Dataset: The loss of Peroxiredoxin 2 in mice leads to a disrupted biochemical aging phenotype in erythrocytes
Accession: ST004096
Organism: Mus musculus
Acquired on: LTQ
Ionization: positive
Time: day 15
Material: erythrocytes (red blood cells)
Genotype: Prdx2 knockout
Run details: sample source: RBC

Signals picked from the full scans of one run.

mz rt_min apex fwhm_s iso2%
688.8 4.86 1.3e5 2 -
703.8 4.86 1.2e5 2 -
594.0 4.86 1.1e5 2 -
607.1 4.86 1.1e5 4 -
686.3 4.86 8.9e4 2 -
606.4 4.86 8.9e4 2 -
618.5 4.87 1.2e5 2 -
611.9 4.87 1.2e5 4 -
710.9 4.87 1.0e5 2 -
704.7 4.87 9.8e4 2 -
600.4 4.87 9.0e4 3 -
711.7 4.87 8.0e4 2 -
290.3 4.88 8.3e4 2 -
186.2 4.90 2.9e5 2 -
225.2 4.92 1.5e5 2 -
394.5 4.93 1.1e5 5 -
542.3 4.94 1.1e5 2 -
304.2 4.94 1.0e5 2 -
288.3 4.94 1.2e5 2 -
547.4 4.94 7.4e4 2 -
377.2 4.95 8.2e4 2 -
411.1 4.98 9.2e4 3 -
248.0 5.03 1.5e5 2 27
231.2 5.03 9.6e4 3 -
253.2 5.03 8.2e4 2 -
157.1 5.04 1.9e5 12 -
332.4 5.04 1.2e5 2 -
292.1 5.05 3.2e5 2 -
297.2 5.05 1.7e5 2 -
316.3 5.05 8.2e4 3 -
411.5 5.06 1.3e5 14 -
263.9 5.06 1.2e5 2 -
605.4 5.06 1.1e5 2 -
269.2 5.06 8.9e4 2 -
805.3 5.06 7.5e4 2 -
300.2 5.07 2.0e5 2 -
232.1 5.07 1.9e5 2 -
215.1 5.07 8.6e4 2 -
811.0 5.08 2.7e5 2 17
826.7 5.08 8.9e4 2 -
291.2 5.08 7.4e4 2 -
302.3 5.09 3.7e5 2 -
432.0 5.09 2.5e6 2 6
437.2 5.09 5.4e5 2 7
431.4 5.09 3.1e5 2 -
474.0 5.09 2.3e5 2 -
845.7 5.09 1.2e5 2 -
446.2 5.09 1.2e5 2 -
854.7 5.09 8.5e4 2 -
234.0 5.10 1.3e5 3 -
102.2 5.11 5.4e5 97 -
400.4 5.11 3.7e5 1 17
217.1 5.11 1.1e5 5 -
239.1 5.11 9.8e4 3 -
251.1 5.11 1.1e5 2 -
426.4 5.12 1.6e5 2 -
417.3 5.13 2.4e5 3 -
812.1 5.13 1.2e5 2 -
834.9 5.13 9.4e4 4 26
684.8 5.13 1.3e5 3 15
453.9 5.13 8.7e4 13 -
316.2 5.13 8.2e4 3 -
262.0 5.14 2.5e6 2 2
245.0 5.14 8.6e5 1 -
267.1 5.14 5.8e5 1 -
430.3 5.14 1.3e5 2 -
362.2 5.14 1.0e5 3 -
216.1 5.14 1.0e5 3 -
435.3 5.14 9.5e4 7 -
367.3 5.15 8.8e4 2 -
412.0 5.15 8.7e4 8 -
244.1 5.15 7.5e4 4 -
246.0 5.16 2.6e6 2 -
277.9 5.16 1.6e6 2 3
229.1 5.16 8.8e5 2 -
283.2 5.16 8.4e5 2 -
277.2 5.16 6.8e5 2 -
251.2 5.16 2.0e5 2 -
394.5 5.16 1.6e5 4 -
228.3 5.16 1.2e5 2 -
428.3 5.16 1.2e5 2 -
700.8 5.16 9.8e4 2 -
762.3 5.16 9.3e4 2 -
260.1 5.16 8.6e4 2 -
165.0 5.17 9.0e4 23 -
354.2 5.18 1.5e7 2 3
359.3 5.18 6.7e6 2 3
336.9 5.18 9.7e5 2 6
336.2 5.18 1.8e5 4 -
207.0 5.18 8.8e4 3 -
175.1 5.18 8.5e4 2 -
368.3 5.18 8.1e4 7 -
472.3 5.18 8.0e4 2 -
375.2 5.19 3.1e5 2 -
389.3 5.19 1.9e5 2 -
826.7 5.19 1.2e5 3 -
384.2 5.19 2.8e5 2 -
377.2 5.19 2.4e5 2 -
668.3 5.19 1.6e5 2 -
390.5 5.19 8.8e4 4 -
324.3 5.20 1.7e7 2 3
346.3 5.20 1.6e6 2 3
647.1 5.20 1.2e6 1 -
669.3 5.20 7.6e5 2 11
746.3 5.20 3.1e5 2 -
646.2 5.20 3.0e5 2 -
341.1 5.20 2.0e5 2 -
345.4 5.20 1.7e5 2 -
340.3 5.20 1.7e5 2 -
322.5 5.20 1.6e5 2 -
382.3 5.20 1.1e5 2 -
763.9 5.20 1.0e5 1 -
777.5 5.20 9.7e4 1 25
392.2 5.20 7.5e4 7 -
383.0 5.21 2.1e5 2 -
235.2 5.22 7.6e4 2 -
278.2 5.23 1.1e5 3 -
394.4 5.23 1.5e5 5 -
367.3 5.24 1.6e5 2 -
260.1 5.24 1.5e5 2 -
362.1 5.24 8.3e4 2 -
792.3 5.25 1.0e5 14 -
445.3 5.25 1.3e5 10 -
417.3 5.27 3.4e5 2 -
810.5 5.27 2.9e5 2 -
826.4 5.27 2.4e5 2 -
411.2 5.27 1.8e5 5 -
433.4 5.27 1.2e5 2 -
426.1 5.27 1.2e5 2 -
824.8 5.27 1.2e5 3 -
836.0 5.27 1.1e5 6 -
428.2 5.27 9.4e4 2 -
807.7 5.27 7.7e4 1 -
322.4 5.27 1.4e5 2 -
329.9 5.28 6.6e5 2 -
423.1 5.28 3.4e5 4 12
313.0 5.28 1.8e5 2 -
335.2 5.28 1.3e5 2 -
372.0 5.28 1.2e5 3 -
439.4 5.28 1.0e5 6 -
746.7 5.28 9.7e4 2 -
337.0 5.28 9.0e4 3 -
419.1 5.29 1.1e6 4 -
863.0 5.29 2.1e5 3 27
440.1 5.29 9.1e4 6 -
481.9 5.29 8.1e4 6 -
438.9 5.29 8.0e4 4 -
441.3 5.29 3.0e5 5 13
477.9 5.29 2.6e5 4 -
852.6 5.29 1.5e5 4 -
858.4 5.29 1.5e5 4 -
301.2 5.29 1.2e5 2 -
279.0 5.30 5.2e5 2 -
418.5 5.30 1.5e5 6 -
433.8 5.30 1.3e5 5 -
857.3 5.30 1.2e5 5 -
436.8 5.30 7.6e4 6 -
450.1 5.30 7.4e4 6 -
435.3 5.30 5.4e5 3 -
859.0 5.30 4.1e5 4 25
853.2 5.30 3.1e5 2 27
257.2 5.30 7.4e4 2 -
399.2 5.31 2.3e5 2 -
834.8 5.31 1.7e5 5 -
274.1 5.31 9.1e4 2 -
829.1 5.32 9.1e4 4 -
394.5 5.33 1.5e5 2 -
756.5 5.34 1.5e5 6 -
829.7 5.34 7.6e4 3 -
290.1 5.35 2.2e5 2 -
400.1 5.35 1.6e5 2 -
376.1 5.35 9.6e4 2 -
396.1 5.36 3.5e5 36 -
768.3 5.36 1.3e5 11 -
130.2 5.36 1.2e5 23 -
401.3 5.36 9.7e4 6 -
273.2 5.36 8.2e4 2 -
344.2 5.37 1.2e5 2 -
785.6 5.37 1.0e5 2 -
200.9 5.37 8.3e4 20 -
300.1 5.37 7.5e4 7 -
550.7 5.37 2.1e5 2 -
380.1 5.37 1.8e5 2 -
521.8 5.37 7.8e4 3 -
304.0 5.38 2.7e5 2 -
520.1 5.38 1.2e5 2 -
782.5 5.39 4.5e5 6 24
804.5 5.40 1.9e5 6 -
391.1 5.40 1.4e5 17 -
214.3 5.40 1.1e5 3 -
348.1 5.40 9.9e4 2 -
352.1 5.41 1.4e5 2 -
472.1 5.41 2.0e5 2 11
394.5 5.41 1.7e5 12 -
430.4 5.41 1.2e5 5 -
411.6 5.42 1.6e5 10 -
526.2 5.43 2.5e5 2 -
805.5 5.43 2.5e5 5 -
489.1 5.43 9.7e4 6 -
418.4 5.43 9.4e4 3 -
824.9 5.43 8.7e4 4 -
447.2 5.43 7.9e4 3 -
429.3 5.43 1.3e5 6 -
470.2 5.43 1.2e5 2 -
525.5 5.43 1.1e5 3 -
502.1 5.44 5.7e5 2 9
468.1 5.44 1.3e5 4 -
524.3 5.44 1.3e5 2 -
772.5 5.44 8.0e4 5 -
418.5 5.45 9.2e4 5 -
365.3 5.45 8.7e4 2 -
812.5 5.45 2.2e5 4 -
426.1 5.45 1.8e5 3 -
431.4 5.45 1.5e5 2 -
826.8 5.45 1.4e5 2 -
826.2 5.45 1.2e5 1 -
822.3 5.45 9.5e4 2 -
433.4 5.45 9.3e4 2 -
375.4 5.45 9.0e4 3 -
727.4 5.45 8.4e4 2 -
766.4 5.45 7.9e4 2 -
634.4 5.46 1.7e5 2 -
678.4 5.46 1.1e5 2 -
413.4 5.46 7.5e4 9 -
414.2 5.47 2.6e5 2 -
458.2 5.47 2.3e5 2 -
318.1 5.47 1.8e5 4 -
546.3 5.47 1.6e5 2 -
590.4 5.47 1.4e5 2 13
382.1 5.47 1.3e5 2 -
323.5 5.47 3.0e5 3 -
463.4 5.47 1.5e5 2 14
370.2 5.47 9.8e4 3 -
507.4 5.47 8.5e4 2 -
876.5 5.47 8.3e4 11 -
307.0 5.48 1.6e6 2 4
365.8 5.48 4.8e5 3 -
329.2 5.48 4.8e5 2 -
470.2 5.48 2.6e5 2 -
629.1 5.48 1.2e5 3 -
322.4 5.48 9.7e4 3 -
635.9 5.48 9.4e4 2 -
828.4 5.48 9.1e4 2 -
475.2 5.48 7.4e4 2 -
166.1 5.49 7.8e4 17 -
157.2 5.49 9.3e4 13 -
161.0 5.50 1.3e5 27 -
744.4 5.50 1.1e5 3 -
101.2 5.50 8.9e4 42 -
152.1 5.51 1.4e5 18 -
428.1 5.52 2.1e5 3 -
454.0 5.52 1.6e5 4 -
496.2 5.52 1.4e5 3 -
425.3 5.52 7.5e4 2 -
722.2 5.52 4.5e5 3 13
663.4 5.52 4.4e5 4 -
362.0 5.52 3.8e5 2 -
345.1 5.52 9.0e4 2 -
680.1 5.53 6.4e5 4 14
367.4 5.53 1.1e5 3 -
746.5 5.53 8.3e4 6 -
361.4 5.54 1.1e5 3 -
530.2 5.54 2.7e5 2 11
480.2 5.54 2.4e5 2 20
664.4 5.54 1.9e5 4 -
332.0 5.54 1.4e5 2 13
356.2 5.54 1.3e5 2 -
834.4 5.54 1.2e5 5 -
768.5 5.54 1.0e5 2 -
679.4 5.54 1.0e5 3 -
685.5 5.54 1.0e5 2 19
832.3 5.54 9.8e4 7 -
856.5 5.54 8.9e4 2 -
552.3 5.54 8.6e4 2 -
756.5 5.55 7.4e5 2 13
464.2 5.55 1.5e5 3 25
828.5 5.55 1.1e5 3 -
243.3 5.55 9.3e4 2 -
496.3 5.56 1.5e5 2 -
464.0 5.56 1.0e5 4 -
442.2 5.57 2.0e5 2 -
734.5 5.58 1.3e6 7 11
806.5 5.60 2.6e5 7 -
703.4 5.60 8.0e5 5 10
725.6 5.62 1.7e5 6 13
731.5 5.63 8.6e4 5 -
723.7 5.63 8.4e4 4 -
456.1 5.64 2.0e6 2 5
461.4 5.64 2.8e5 2 7
439.2 5.64 1.2e5 2 -
394.5 5.65 1.5e5 10 -
752.4 5.66 8.4e4 4 -
417.3 5.66 1.9e5 4 -
812.1 5.66 1.1e5 1 -
826.4 5.66 9.2e4 2 -
426.2 5.66 9.0e4 2 -
808.5 5.66 8.1e4 6 -
330.1 5.67 2.0e5 2 13
391.0 5.67 1.6e5 6 -
419.1 5.67 1.5e5 6 15
329.4 5.67 8.2e4 2 -
754.5 5.69 1.4e5 4 -
781.8 5.70 2.1e5 2 -
732.5 5.70 1.4e5 4 -
832.4 5.70 1.3e5 5 -
729.5 5.70 1.1e5 4 -
760.5 5.71 1.3e6 4 13
470.2 5.71 3.4e5 2 10
411.7 5.71 1.5e5 7 -
826.4 5.71 9.5e4 2 -
811.7 5.71 9.1e4 3 -
426.1 5.71 7.7e4 2 -
794.3 5.72 3.0e5 3 25
810.3 5.73 7.9e4 5 -
718.3 5.76 1.6e5 7 -
839.6 5.76 9.8e4 5 -
782.5 5.77 1.8e6 7 11
804.5 5.78 3.2e5 7 -
805.5 5.80 1.7e5 6 -
484.1 5.80 2.6e5 2 10
868.8 5.81 9.3e4 4 -
868.5 5.83 1.0e5 4 -
811.5 5.83 5.7e5 4 8
832.5 5.83 2.5e5 4 22
809.8 5.84 3.8e5 5 -
180.9 5.84 9.9e4 15 -
831.8 5.84 9.6e4 5 -
810.6 5.85 1.0e6 5 -
786.5 5.85 1.0e5 5 -
808.5 5.86 3.6e5 4 -
768.3 5.86 3.1e5 4 14
830.4 5.87 1.1e5 3 -
744.3 5.88 1.5e5 4 -
391.0 5.90 6.2e5 2 6
413.3 5.90 1.1e5 2 -
407.4 5.90 1.1e5 2 -
758.5 5.92 2.1e6 6 -
780.5 5.94 4.0e5 7 -
152.1 5.97 1.5e5 4 -
826.3 5.99 3.0e5 3 -
761.7 6.00 1.4e5 6 -
827.8 6.00 1.2e5 2 -
805.4 6.00 2.8e7 2 -
395.1 6.00 1.7e7 2 4
811.0 6.00 6.1e6 2 16
411.3 6.00 2.3e6 2 -
417.3 6.00 9.5e5 3 -
453.9 6.00 7.8e5 3 7
410.4 6.00 7.6e5 2 -
762.5 6.00 4.0e5 4 22
409.5 6.00 3.5e5 4 -
801.9 6.00 2.9e5 2 -
495.6 6.00 1.8e5 3 -
705.5 6.00 1.2e5 3 11
825.7 6.00 8.9e4 2 -
783.8 6.00 7.7e4 3 -
807.1 6.01 5.9e6 2 -
786.6 6.01 2.7e6 3 13
784.5 6.01 9.7e5 5 -
802.8 6.01 6.1e5 3 -
809.6 6.01 5.1e5 2 -
408.5 6.01 2.1e5 3 -
495.2 6.01 8.2e4 3 -
411.8 6.02 1.8e6 3 4
409.0 6.02 2.4e5 3 -
453.2 6.02 1.5e5 3 -
800.8 6.02 8.6e4 3 -
426.1 6.02 8.3e4 4 -
160.9 6.04 1.5e5 8 -
180.2 6.05 9.7e4 4 -
207.9 6.10 1.5e5 3 -
172.9 6.10 7.9e5 14 -
174.9 6.10 4.6e5 14 -
204.7 6.10 4.1e5 12 -
177.0 6.10 2.9e5 14 -
409.0 6.10 1.4e5 2 -
206.0 6.10 1.1e5 9 -
176.0 6.11 1.2e5 14 -
206.7 6.12 2.6e5 6 -
789.5 6.12 1.0e5 8 -
810.6 6.13 2.0e5 2 -
411.0 6.13 1.0e5 2 -
204.0 6.14 1.4e5 4 -
394.4 6.15 1.4e5 4 -
200.1 6.15 8.6e4 8 -
766.5 6.16 2.1e5 4 22
208.7 6.18 2.2e5 14 -
411.9 6.18 2.0e5 7 -
411.1 6.18 1.1e5 3 -
784.5 6.19 8.8e5 6 -
163.1 6.19 9.4e4 30 -
148.9 6.20 6.1e5 9 -
194.8 6.20 4.0e5 9 -
304.0 6.23 8.0e4 6 -
423.0 6.24 9.3e4 4 -
423.1 6.24 1.2e5 4 -
419.0 6.25 1.3e6 4 8
180.7 6.25 1.2e6 9 -
354.2 6.25 8.3e5 18 5
102.2 6.25 4.7e5 27 -
